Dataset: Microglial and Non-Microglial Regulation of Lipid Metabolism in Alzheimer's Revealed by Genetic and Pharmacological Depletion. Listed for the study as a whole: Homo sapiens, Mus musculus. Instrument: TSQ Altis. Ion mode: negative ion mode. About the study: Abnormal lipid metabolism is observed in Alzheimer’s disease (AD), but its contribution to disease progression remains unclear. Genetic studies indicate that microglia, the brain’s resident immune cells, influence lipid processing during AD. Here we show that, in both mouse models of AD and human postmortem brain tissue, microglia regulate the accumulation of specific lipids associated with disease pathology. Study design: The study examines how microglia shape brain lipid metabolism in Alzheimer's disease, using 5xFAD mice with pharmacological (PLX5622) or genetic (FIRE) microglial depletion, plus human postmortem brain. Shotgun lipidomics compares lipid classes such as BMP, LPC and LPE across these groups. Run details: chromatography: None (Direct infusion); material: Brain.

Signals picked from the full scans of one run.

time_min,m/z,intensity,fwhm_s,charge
0.67,641.4,6.7e4,13,-
0.67,929.3,6.6e4,11,-
0.67,930.1,6.4e4,10,1
0.68,722.0,1.3e5,9,-
0.68,783.9,9.8e4,7,-
0.68,654.3,7.7e4,10,-
0.68,625.9,7.6e4,14,-
0.68,706.9,6.8e4,8,-
0.68,875.7,6.6e4,11,-
0.68,632.2,6.3e4,12,-
0.69,849.5,1.1e5,30,-
0.69,805.4,8.9e4,8,-
0.69,866.7,8.5e4,13,-
0.69,876.7,7.3e4,13,-
0.69,611.8,6.6e4,14,-
0.69,994.3,5.1e4,16,-
0.71,848.5,1.2e5,38,-
0.71,909.0,6.6e4,6,-
0.71,996.6,6.6e4,12,-
0.71,603.4,6.0e4,6,-
0.71,923.9,4.7e4,11,-
0.72,761.3,9.3e4,28,-
0.72,854.5,8.8e4,17,-
0.72,918.6,8.1e4,6,-
0.72,755.7,7.7e4,7,-
0.72,653.2,7.0e4,7,-
0.72,899.4,6.8e4,6,-
0.72,616.5,6.7e4,3,-
0.72,690.8,6.6e4,8,-
0.72,636.3,6.1e4,10,-
0.72,941.4,5.4e4,10,-
0.72,956.7,5.3e4,28,-
0.72,980.9,4.5e4,6,-
0.72,983.3,4.1e4,3,-
0.73,735.3,9.1e4,10,-
0.73,649.7,7.8e4,6,-
0.73,952.2,7.4e4,8,-
0.73,643.3,6.5e4,7,-
0.73,938.3,5.5e4,15,-
0.73,651.5,5.3e4,14,-
0.75,813.6,1.1e5,11,-
0.75,689.0,1.1e5,8,-
0.75,737.2,1.0e5,6,-
0.75,724.2,1.0e5,13,-
0.75,659.0,9.8e4,5,-
0.75,732.2,7.1e4,24,-
0.75,681.6,6.9e4,7,-
0.75,671.3,6.7e4,7,-
0.75,882.0,6.4e4,13,-
0.75,974.5,6.4e4,10,-
0.75,624.9,5.9e4,7,-
0.75,946.8,5.7e4,7,-
0.75,950.2,5.4e4,10,-
0.75,603.8,5.0e4,6,-
0.75,999.5,2.8e4,6,-
0.76,731.7,1.0e5,10,-
0.76,714.7,7.5e4,8,-
0.76,974.1,6.4e4,10,-
0.76,897.7,5.7e4,9,-
0.76,961.6,5.4e4,17,-
0.76,979.1,4.6e4,10,-
0.78,970.2,6.5e4,12,-
0.78,674.8,6.4e4,10,-
0.78,953.7,5.8e4,9,-
0.78,933.2,4.6e4,7,-
0.79,600.7,1.2e5,6,-
0.79,718.9,1.0e5,14,-
0.79,871.5,8.0e4,4,-
0.79,741.1,7.5e4,6,-
0.79,674.1,7.1e4,22,-
0.79,682.0,6.7e4,7,-
0.79,713.9,6.5e4,7,-
0.79,621.1,6.5e4,16,-
0.79,650.4,5.7e4,7,-
0.79,893.1,5.6e4,10,-
0.79,965.0,4.9e4,10,-
0.80,787.2,1.1e5,8,-
0.80,912.3,6.4e4,15,-
0.80,927.2,5.6e4,9,-
0.80,735.7,5.4e4,10,-
0.80,936.6,5.2e4,14,-
0.80,966.8,4.6e4,11,-
0.80,978.2,4.5e4,8,-
0.82,676.4,9.6e4,12,-
0.82,725.8,9.6e4,10,-
0.82,803.7,7.6e4,19,-
0.82,801.0,7.4e4,23,-
0.82,638.6,6.9e4,14,-
0.82,696.8,6.3e4,22,-
0.82,713.0,6.3e4,19,-
0.82,606.8,6.1e4,10,-
0.83,821.1,1.2e5,10,-
0.83,815.8,8.3e4,10,-
0.83,804.2,8.0e4,7,-
0.83,698.9,7.7e4,13,-
0.83,618.8,6.8e4,6,-
0.83,865.2,6.8e4,6,-
0.83,909.0,6.1e4,7,-
0.84,722.1,1.3e5,3,-
0.84,702.5,1.1e5,14,-
0.84,662.3,8.5e4,8,-
0.84,733.5,7.6e4,5,-
0.86,854.8,7.1e4,6,-
0.86,671.9,6.5e4,10,-
0.86,918.1,6.5e4,10,-
0.86,913.9,6.1e4,8,-
0.86,912.6,5.6e4,6,-
0.86,856.8,5.4e4,7,-
0.86,971.6,5.0e4,6,-
0.86,911.7,5.0e4,10,-
0.86,622.5,4.6e4,12,-
0.87,831.2,9.6e4,14,-
0.87,712.4,7.5e4,4,-
0.87,637.1,7.1e4,10,-
0.87,940.2,6.1e4,12,-
0.87,736.8,5.9e4,6,-
0.87,983.7,4.9e4,10,-
0.87,915.7,4.9e4,6,-
0.87,677.7,3.8e4,8,-
0.88,720.9,8.6e4,12,-
0.88,613.2,8.3e4,25,-
0.88,976.0,7.1e4,12,-
0.88,881.1,5.7e4,10,-
0.88,998.7,5.3e4,3,-
0.88,981.7,4.2e4,8,-
0.90,696.3,6.4e4,11,-
0.90,907.2,6.3e4,3,-
0.90,938.0,4.6e4,5,-
0.91,827.1,7.0e4,19,-
0.91,733.1,5.8e4,3,-
0.91,933.1,5.4e4,4,-
0.91,894.1,5.1e4,6,-
0.92,761.9,1.3e5,4,-
0.92,716.0,7.2e4,6,-
0.92,651.0,7.0e4,7,-
0.92,846.0,6.1e4,9,-
0.92,695.0,5.5e4,8,-
0.92,961.2,4.1e4,6,-
0.92,937.1,4.1e4,10,-
0.95,852.1,5.5e4,3,-
